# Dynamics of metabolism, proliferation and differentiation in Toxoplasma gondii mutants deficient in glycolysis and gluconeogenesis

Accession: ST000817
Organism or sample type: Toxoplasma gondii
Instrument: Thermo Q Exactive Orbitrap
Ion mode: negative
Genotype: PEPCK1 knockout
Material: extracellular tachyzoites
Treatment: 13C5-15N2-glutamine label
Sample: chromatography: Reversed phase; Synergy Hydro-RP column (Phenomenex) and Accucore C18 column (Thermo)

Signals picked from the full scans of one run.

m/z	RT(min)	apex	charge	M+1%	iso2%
219.087	15.97	9.1e4	-	-	-
864.567	15.97	7.8e4	-	-	-
298.246	15.97	7.2e4	-	-	-
775.484	15.97	7.0e4	-	-	-
289.129	15.97	6.9e4	-	-	-
486.286	15.97	6.9e4	-	-	-
191.034	15.98	7.9e4	-	-	-
251.148	15.98	7.8e4	-	-	-
229.107	15.98	7.1e4	-	-	-
417.286	15.98	1.6e5	-	-	-
629.427	15.98	9.5e4	-	-	-
144.990	15.98	8.4e4	-	-	-
806.585	15.98	8.0e4	-	-	-
185.044	15.98	7.8e4	-	-	-
146.920	15.98	7.5e4	-	-	-
253.144	15.98	7.1e4	-	-	-
696.395	15.98	6.0e4	-	-	-
643.443	15.98	3.2e5	-	-	-
580.316	15.98	1.1e5	-	-	-
856.606	15.98	7.3e4	1	79	-
283.264	15.98	6.4e4	-	-	-
205.071	15.98	6.1e4	-	-	-
644.395	15.99	1.0e5	-	-	-
381.151	15.99	7.6e4	-	-	-
800.499	15.99	6.7e4	-	-	-
802.432	16.00	3.4e5	-	-	-
619.326	16.00	2.1e5	-	-	-
570.288	16.00	1.6e5	-	-	-
804.359	16.00	1.5e5	-	-	-
646.410	16.00	1.0e5	-	-	-
765.348	16.00	9.3e4	-	-	-
505.339	16.00	8.0e4	-	-	-
786.523	16.00	6.3e4	-	-	-
722.506	16.01	1.4e5	-	-	-
831.658	16.01	8.5e4	-	-	-
786.480	16.01	9.2e4	-	-	-
257.139	16.01	7.5e4	-	-	-
193.049	16.01	7.4e4	-	-	-
451.086	16.02	9.3e4	-	-	-
834.614	16.02	8.8e4	-	-	-
368.247	16.02	2.3e5	-	-	-
640.382	16.02	1.5e5	-	-	-
644.446	16.02	1.4e5	-	-	-
215.075	16.02	1.2e5	-	-	-
574.269	16.02	9.2e4	-	-	-
394.262	16.02	9.1e4	-	-	-
572.326	16.02	8.5e4	-	-	-
387.114	16.02	6.0e4	-	-	-
842.464	16.03	9.8e4	-	-	-
521.333	16.03	1.9e5	-	-	-
124.000	16.03	1.1e5	-	-	-
129.974	16.03	1.0e5	-	-	-
243.196	16.03	1.0e5	-	-	-
511.304	16.03	9.3e4	-	-	-
184.915	16.03	6.4e4	-	-	-
158.053	16.03	6.0e4	-	-	-
667.061	16.04	2.1e5	1	33	-
805.361	16.04	1.1e5	-	-	-
243.123	16.04	8.7e4	-	-	-
383.189	16.04	8.6e4	-	-	-
420.288	16.04	7.8e4	-	-	-
723.423	16.04	7.5e4	-	-	-
447.255	16.04	7.3e4	-	-	-
620.376	16.04	7.3e4	-	-	-
427.085	16.04	6.2e4	-	-	-
166.050	16.04	6.2e4	-	-	-
564.344	16.04	1.4e5	-	-	-
119.946	16.04	1.2e5	-	-	-
448.146	16.04	7.7e4	-	-	-
746.450	16.04	7.3e4	-	-	-
381.264	16.04	7.3e4	-	-	-
194.081	16.05	1.6e5	-	-	-
267.143	16.05	1.4e5	-	-	-
118.931	16.05	1.1e5	-	-	-
817.450	16.05	9.7e4	-	-	-
381.231	16.05	9.2e4	-	-	-
672.425	16.05	8.0e4	-	-	-
788.416	16.05	7.7e4	-	-	-
731.630	16.05	7.1e4	-	-	-
239.092	16.05	6.9e4	-	-	-
839.484	16.05	6.6e4	-	-	-
321.153	16.05	6.5e4	-	-	-
683.593	16.05	1.2e5	-	-	-
299.258	16.05	1.1e5	-	-	-
321.210	16.05	7.1e4	-	-	-
134.048	16.05	6.7e4	-	-	-
139.943	16.05	6.6e4	-	-	-
203.091	16.05	6.1e4	-	-	-
748.520	16.06	1.2e5	-	-	-
860.692	16.06	1.0e5	-	-	-
811.530	16.06	8.1e4	-	-	-
280.982	16.06	1.2e5	-	-	-
666.603	16.06	9.2e4	-	-	-
746.505	16.06	8.9e4	-	-	-
212.910	16.06	6.5e4	-	-	-
197.044	16.06	6.0e4	-	-	-
745.556	16.07	1.6e5	-	-	-
692.619	16.07	1.5e5	-	-	-
227.082	16.07	9.2e4	-	-	-
994.936	16.07	7.9e4	-	-	-
